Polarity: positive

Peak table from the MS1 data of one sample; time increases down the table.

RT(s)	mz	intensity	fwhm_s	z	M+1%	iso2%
185	111.023	1.8e1	4	-	-	-
186	102.096	2.1e1	6	-	-	-
186	149.047	1.5e1	3	-	-	-
187	280.134	2.1e1	5	-	-	-
189	887.229	2.8e1	5	-	-	-
189	230.165	1.6e1	5	-	-	-
190	113.969	4.9e1	26	-	-	-
190	116.069	1.0e1	5	-	-	-
191	575.246	1.6e1	3	-	-	-
192	146.065	4.6e1	2	-	-	-
193	207.071	4.5e1	3	-	-	-
193	130.970	2.9e1	4	-	-	-
193	209.099	1.3e1	5	-	-	-
193	127.046	1.1e1	3	-	-	-
194	295.174	3.7e1	4	-	-	-
194	389.251	1.3e1	3	-	-	-
195	1191.267	1.0e1	5	-	-	-
197	494.170	4.9e1	2	-	-	-
198	374.238	3.2e1	3	-	-	-
198	394.204	1.6e1	3	-	-	-
198	182.981	1.6e1	3	-	-	-
199	383.105	5.0e1	4	-	-	-
199	181.051	1.3e1	3	-	-	-
199	185.995	1.1e1	4	-	-	-
199	171.071	4.6e1	3	-	-	-
199	182.990	1.1e1	6	-	-	-
200	112.020	1.3e1	2	-	-	-
201	209.163	1.9e1	4	-	-	-
202	334.051	1.6e1	4	-	-	-
202	652.115	1.3e1	3	-	-	-
203	743.211	3.9e1	5	-	-	-
204	389.244	3.2e1	3	-	-	-
204	552.257	2.8e1	4	-	-	-
204	311.131	1.1e1	3	-	-	-
205	556.237	1.7e1	3	-	-	-
205	158.007	1.1e1	6	-	-	-
205	182.983	1.0e1	6	-	-	-
206	383.203	1.0e1	3	-	-	-
206	113.968	4.4e1	24	-	-	-
206	177.062	1.5e1	6	-	-	-
